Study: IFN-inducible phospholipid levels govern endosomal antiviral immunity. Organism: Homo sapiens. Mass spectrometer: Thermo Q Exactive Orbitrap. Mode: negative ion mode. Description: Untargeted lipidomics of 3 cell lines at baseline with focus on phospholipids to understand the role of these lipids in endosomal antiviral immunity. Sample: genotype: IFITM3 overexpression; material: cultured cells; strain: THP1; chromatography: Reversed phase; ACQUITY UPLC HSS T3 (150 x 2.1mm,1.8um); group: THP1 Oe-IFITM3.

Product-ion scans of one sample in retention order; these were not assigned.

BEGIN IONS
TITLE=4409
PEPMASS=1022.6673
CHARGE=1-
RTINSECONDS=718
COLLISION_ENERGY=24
89.0230 739
101.0233 845
113.0235 567
119.0339 317
143.0339 447
161.0449 789
179.0552 999
221.0668 605
860.6177 312
1022.6583 500
END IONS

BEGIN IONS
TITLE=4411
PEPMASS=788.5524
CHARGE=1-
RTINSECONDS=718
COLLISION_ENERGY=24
59.0124 133
61.9871 195
227.2009 83
253.2179 999
254.2218 99
279.2339 253
301.2204 87
329.2493 196
417.8722 87
714.5095 152
END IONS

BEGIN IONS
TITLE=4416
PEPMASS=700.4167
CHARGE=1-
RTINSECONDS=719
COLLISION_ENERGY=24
61.9870 999
77.0985 37
92.0715 77
92.0765 83
255.2340 66
287.8254 41
368.0934 63
506.3256 49
597.9709 50
628.4502 44
END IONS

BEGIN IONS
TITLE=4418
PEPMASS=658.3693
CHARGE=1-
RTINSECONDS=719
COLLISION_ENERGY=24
61.9870 999
67.9706 38
73.9317 42
92.0708 91
92.0765 133
105.9055 42
197.1502 44
464.6750 44
552.1561 58
END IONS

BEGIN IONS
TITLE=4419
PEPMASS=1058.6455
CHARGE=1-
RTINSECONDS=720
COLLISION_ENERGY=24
92.0760 430
143.0340 388
161.0453 462
179.0558 731
221.0674 380
375.3612 397
527.0781 380
698.5568 636
1022.6613 999
1058.6356 705
END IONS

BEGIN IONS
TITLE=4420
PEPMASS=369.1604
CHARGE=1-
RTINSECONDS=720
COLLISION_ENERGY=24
61.9871 878
76.0419 271
83.0493 348
92.0767 999
94.8743 294
268.1424 366
311.1692 698
367.3580 479
END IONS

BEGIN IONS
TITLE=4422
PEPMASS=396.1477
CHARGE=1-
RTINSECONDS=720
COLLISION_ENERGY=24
61.9871 399
72.9793 71
140.8326 78
146.0636 81
205.9483 79
258.2486 88
311.1697 999
312.1737 199
375.3590 100
END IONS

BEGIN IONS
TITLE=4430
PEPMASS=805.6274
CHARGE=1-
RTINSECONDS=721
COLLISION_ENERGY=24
61.9870 227
86.9046 117
126.9999 205
152.8265 122
281.2503 171
283.2664 196
428.1014 156
627.5218 999
628.5252 359
759.6171 261
END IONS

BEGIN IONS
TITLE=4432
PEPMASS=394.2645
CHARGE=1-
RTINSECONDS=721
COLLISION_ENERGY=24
59.0125 999
60.0160 137
61.9870 618
92.0716 173
92.0770 183
185.1047 99
311.1692 490
312.1751 109
325.1840 705
326.1881 160
END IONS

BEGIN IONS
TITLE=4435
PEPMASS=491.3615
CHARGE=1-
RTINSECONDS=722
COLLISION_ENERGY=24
59.0124 901
61.9870 999
82.8713 878
92.0737 649
113.1416 650
157.8687 866
353.9863 813
END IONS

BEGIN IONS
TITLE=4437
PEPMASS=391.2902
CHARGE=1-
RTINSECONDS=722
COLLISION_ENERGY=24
59.0125 999
END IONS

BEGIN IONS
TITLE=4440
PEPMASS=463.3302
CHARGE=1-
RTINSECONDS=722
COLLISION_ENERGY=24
56.0453 33
59.0125 999
61.9871 330
92.0724 55
92.0773 74
174.0387 47
399.4746 49
403.3087 75
END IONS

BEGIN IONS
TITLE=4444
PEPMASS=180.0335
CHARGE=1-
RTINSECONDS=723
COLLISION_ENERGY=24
59.0126 999
61.9870 445
79.9561 618
79.9599 108
91.9203 107
116.0709 636
180.0327 961
END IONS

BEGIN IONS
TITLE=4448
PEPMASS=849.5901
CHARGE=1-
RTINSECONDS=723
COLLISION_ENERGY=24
61.9870 247
92.0751 149
241.0121 300
257.2279 119
281.2492 770
301.2179 821
405.2794 353
506.3269 104
790.5454 235
849.5872 999
END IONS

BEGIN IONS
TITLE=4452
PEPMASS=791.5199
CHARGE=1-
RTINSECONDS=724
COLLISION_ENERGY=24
61.9870 999
112.9841 91
132.0435 48
246.1138 51
253.2185 182
254.2209 103
279.2334 102
343.2276 67
345.2439 121
464.3181 58
END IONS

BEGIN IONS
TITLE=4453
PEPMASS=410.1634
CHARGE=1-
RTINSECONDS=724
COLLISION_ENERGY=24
61.9870 128
190.8973 102
229.7609 120
230.1083 116
325.1856 999
326.1882 292
390.4814 107
END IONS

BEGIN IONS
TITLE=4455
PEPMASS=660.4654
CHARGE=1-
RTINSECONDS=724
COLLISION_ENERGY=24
61.9871 999
173.9144 76
227.2024 156
235.8069 102
253.2181 392
262.7090 83
361.1161 87
503.0296 98
END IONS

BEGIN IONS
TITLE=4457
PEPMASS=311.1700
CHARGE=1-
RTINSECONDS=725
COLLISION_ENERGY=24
183.0122 14
311.1695 999
END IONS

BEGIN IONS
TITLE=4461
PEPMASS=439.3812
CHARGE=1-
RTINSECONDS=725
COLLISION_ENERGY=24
61.9869 46
81.0334 46
83.0489 999
92.0718 98
92.0773 79
127.0389 65
272.0411 45
318.9255 43
349.7477 55
439.3789 281
END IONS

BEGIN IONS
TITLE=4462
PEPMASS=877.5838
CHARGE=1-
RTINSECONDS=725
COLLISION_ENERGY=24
61.9869 510
92.0764 304
142.8282 211
241.0116 347
395.7491 209
514.1381 264
699.5576 268
785.2848 206
875.5939 239
877.5886 999
END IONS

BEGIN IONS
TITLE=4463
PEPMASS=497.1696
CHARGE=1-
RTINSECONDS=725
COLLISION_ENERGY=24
61.9871 204
131.1407 122
170.1757 130
171.9829 200
204.1650 125
212.7906 139
262.7208 133
283.1856 124
497.1682 999
END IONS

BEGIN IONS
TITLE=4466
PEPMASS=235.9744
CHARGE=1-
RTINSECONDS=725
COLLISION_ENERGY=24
59.0125 999
75.1080 36
83.0239 39
149.9142 35
162.8929 65
169.9610 37
191.9846 70
202.9405 43
204.9403 60
207.9527 69
END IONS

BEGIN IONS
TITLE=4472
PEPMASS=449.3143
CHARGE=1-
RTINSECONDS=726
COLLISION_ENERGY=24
61.9869 999
67.0625 511
92.0716 609
92.0764 659
128.8465 574
165.9164 555
208.7912 546
END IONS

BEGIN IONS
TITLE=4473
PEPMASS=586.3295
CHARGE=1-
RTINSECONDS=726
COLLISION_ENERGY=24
61.9870 999
92.0717 45
92.0765 75
199.7759 37
255.2329 50
463.7842 35
497.8976 40
565.9483 41
END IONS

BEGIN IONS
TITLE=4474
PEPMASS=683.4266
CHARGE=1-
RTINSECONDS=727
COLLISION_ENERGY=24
92.0725 131
200.0230 110
225.0624 87
323.2723 110
505.3217 999
506.3218 246
637.4178 198
END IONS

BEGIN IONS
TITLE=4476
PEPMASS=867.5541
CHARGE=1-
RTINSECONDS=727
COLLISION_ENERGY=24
61.9870 999
112.9846 163
165.1064 88
281.2479 116
284.0097 99
301.2179 154
302.2242 85
834.5077 98
865.5682 172
END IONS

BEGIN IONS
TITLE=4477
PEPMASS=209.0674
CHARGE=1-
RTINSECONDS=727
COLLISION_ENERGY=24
61.9870 285
76.9690 352
90.9228 200
107.9251 179
119.9618 422
133.9415 180
191.0558 292
191.7999 186
207.0124 505
209.0665 999
END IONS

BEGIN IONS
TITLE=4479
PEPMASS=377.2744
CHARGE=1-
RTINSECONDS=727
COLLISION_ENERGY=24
75.9377 300
83.0515 326
92.0722 999
245.7227 391
324.8193 433
END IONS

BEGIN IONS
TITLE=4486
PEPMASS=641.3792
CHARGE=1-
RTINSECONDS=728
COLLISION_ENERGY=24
61.9868 376
81.0328 236
83.0491 454
92.0723 451
92.0775 332
463.2758 999
464.2744 279
505.3215 741
595.3750 260
END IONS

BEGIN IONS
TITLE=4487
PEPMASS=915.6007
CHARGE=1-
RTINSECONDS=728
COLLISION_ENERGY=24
92.0734 570
102.0346 323
241.0115 524
588.7784 316
670.4352 320
684.2454 349
915.5923 999
END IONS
